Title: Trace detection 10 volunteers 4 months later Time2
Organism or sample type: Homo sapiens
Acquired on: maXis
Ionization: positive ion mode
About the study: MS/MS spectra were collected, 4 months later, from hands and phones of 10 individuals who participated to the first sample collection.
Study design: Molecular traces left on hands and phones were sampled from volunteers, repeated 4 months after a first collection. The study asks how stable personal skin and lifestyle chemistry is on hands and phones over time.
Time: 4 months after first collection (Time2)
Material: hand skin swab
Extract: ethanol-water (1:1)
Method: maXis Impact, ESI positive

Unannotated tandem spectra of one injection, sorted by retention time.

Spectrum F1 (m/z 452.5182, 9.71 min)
<pre>
* 158.961, Intensität 90
* 198.219, Intensität 76
* 200.249, Intensität 79
* 221.919, Intensität 66
* 226.210, Intensität 181
* 226.964, Intensität 99
* 230.069, Intensität 73
* 243.282, Intensität 73
* 247.125, Intensität 63
* 270.328, Intensität 91
* 286.966, Intensität 90
* 298.336, Intensität 70
* 299.339, Intensität 63
* 382.312, Intensität 94
* 448.890, Intensität 59
* 450.456, Intensität 104
* 450.494, Intensität 93
* 452.517, Intensität 1000
</pre>

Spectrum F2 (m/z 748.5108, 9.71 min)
<pre>
* 226.954, Intensität 231
* 227.961, Intensität 116
* 287.101, Intensität 115
* 304.196, Intensität 130
* 343.211, Intensität 118
* 379.232, Intensität 118
* 629.916, Intensität 126
* 690.272, Intensität 124
* 693.325, Intensität 204
* 693.359, Intensität 242
* 694.343, Intensität 149
* 709.383, Intensität 725
* 710.372, Intensität 416
* 711.378, Intensität 197
* 714.491, Intensität 170
* 725.149, Intensität 147
* 728.486, Intensität 254
* 748.504, Intensität 1000
</pre>

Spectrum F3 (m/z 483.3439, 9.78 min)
<pre>
* 90.979, Intensität 132
* 129.987, Intensität 158
* 150.129, Intensität 138
* 158.964, Intensität 214
* 172.122, Intensität 122
* 243.923, Intensität 178
* 265.968, Intensität 273
* 305.942, Intensität 207
* 329.294, Intensität 59
* 331.004, Intensität 132
* 343.205, Intensität 141
* 358.273, Intensität 148
* 416.385, Intensität 122
* 450.246, Intensität 132
* 462.871, Intensität 161
* 481.266, Intensität 115
* 481.275, Intensität 352
* 483.350, Intensität 1000
</pre>

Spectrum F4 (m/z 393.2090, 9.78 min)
<pre>
* 159.896, Intensität 90
* 185.889, Intensität 65
* 226.953, Intensität 171
* 265.971, Intensität 81
* 282.069, Intensität 126
* 323.265, Intensität 129
* 331.247, Intensität 98
* 350.417, Intensität 107
* 352.346, Intensität 96
* 352.891, Intensität 110
* 366.319, Intensität 135
* 384.351, Intensität 90
* 391.154, Intensität 101
* 393.207, Intensität 1000
</pre>

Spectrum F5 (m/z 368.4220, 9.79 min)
<pre>
* 216.920, Intensität 128
* 218.009, Intensität 87
* 234.995, Intensität 194
* 240.256, Intensität 413
* 259.314, Intensität 102
* 278.896, Intensität 31
* 284.146, Intensität 184
* 301.205, Intensität 46
* 324.325, Intensität 158
* 334.155, Intensität 204
* 352.178, Intensität 31
* 366.197, Intensität 230
* 366.326, Intensität 281
* 366.365, Intensität 214
* 366.810, Intensität 148
* 366.875, Intensität 71
* 368.426, Intensität 1000
</pre>

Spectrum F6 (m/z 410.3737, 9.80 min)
<pre>
* 107.962, Intensität 153
* 121.122, Intensität 142
* 206.888, Intensität 133
* 212.209, Intensität 135
* 216.926, Intensität 127
* 222.210, Intensität 133
* 243.935, Intensität 133
* 320.313, Intensität 140
* 332.301, Intensität 129
* 348.327, Intensität 207
* 349.302, Intensität 127
* 350.335, Intensität 282
* 358.310, Intensität 131
* 362.099, Intensität 142
* 367.351, Intensität 127
* 376.319, Intensität 524
* 377.320, Intensität 153
* 410.370, Intensität 1000
</pre>

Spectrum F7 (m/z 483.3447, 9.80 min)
<pre>
* 172.114, Intensität 156
* 226.967, Intensität 118
* 294.934, Intensität 147
* 302.141, Intensität 97
* 309.089, Intensität 159
* 315.239, Intensität 136
* 332.229, Intensität 150
* 350.263, Intensität 133
* 409.231, Intensität 159
* 413.263, Intensität 115
* 417.022, Intensität 121
* 440.125, Intensität 139
* 443.660, Intensität 133
* 476.104, Intensität 91
* 481.282, Intensität 165
* 481.316, Intensität 139
* 481.378, Intensität 130
* 483.348, Intensität 1000
</pre>

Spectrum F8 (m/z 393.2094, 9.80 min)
<pre>
* 90.977, Intensität 250
* 130.988, Intensität 294
* 226.952, Intensität 245
* 255.934, Intensität 162
* 257.973, Intensität 78
* 327.000, Intensität 157
* 393.210, Intensität 1000
</pre>

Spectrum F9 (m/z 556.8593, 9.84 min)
<pre>
* 90.978, Intensität 235
* 158.964, Intensität 383
* 216.921, Intensität 182
* 218.920, Intensität 311
* 226.949, Intensität 1000
* 230.921, Intensität 258
* 284.907, Intensität 326
* 294.936, Intensität 186
* 295.950, Intensität 189
* 321.313, Intensität 212
* 352.897, Intensität 360
* 420.883, Intensität 216
* 455.339, Intensität 189
* 469.327, Intensität 231
* 519.357, Intensität 261
* 532.272, Intensität 205
* 554.479, Intensität 186
* 555.335, Intensität 193
</pre>

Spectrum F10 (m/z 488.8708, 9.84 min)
<pre>
* 90.977, Intensität 774
* 158.966, Intensität 285
* 208.948, Intensität 343
* 216.924, Intensität 1000
* 231.923, Intensität 343
* 242.931, Intensität 372
* 284.021, Intensität 365
* 284.910, Intensität 299
* 352.898, Intensität 985
* 354.882, Intensität 343
* 355.156, Intensität 277
* 355.238, Intensität 350
* 362.932, Intensität 438
* 368.901, Intensität 358
* 424.176, Intensität 489
* 427.404, Intensität 314
* 486.341, Intensität 314
* 487.358, Intensität 445
</pre>

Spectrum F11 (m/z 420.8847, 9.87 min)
<pre>
* 80.945, Intensität 365
* 90.980, Intensität 609
* 150.129, Intensität 289
* 158.965, Intensität 724
* 216.923, Intensität 1000
* 218.928, Intensität 289
* 226.950, Intensität 968
* 286.909, Intensität 295
* 294.944, Intensität 276
* 351.348, Intensität 385
* 352.904, Intensität 314
* 354.271, Intensität 295
* 358.299, Intensität 289
* 375.359, Intensität 301
* 376.323, Intensität 327
* 419.142, Intensität 372
* 419.280, Intensität 282
* 419.325, Intensität 397
</pre>

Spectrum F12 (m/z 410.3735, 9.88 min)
<pre>
* 97.106, Intensität 99
* 99.116, Intensität 68
* 100.113, Intensität 74
* 105.066, Intensität 76
* 147.120, Intensität 76
* 216.922, Intensität 72
* 222.190, Intensität 70
* 226.989, Intensität 82
* 245.202, Intensität 72
* 304.314, Intensität 75
* 338.341, Intensität 138
* 348.321, Intensität 128
* 371.164, Intensität 67
* 376.318, Intensität 202
* 376.405, Intensität 73
* 377.321, Intensität 140
* 393.345, Intensität 113
* 410.374, Intensität 1000
</pre>
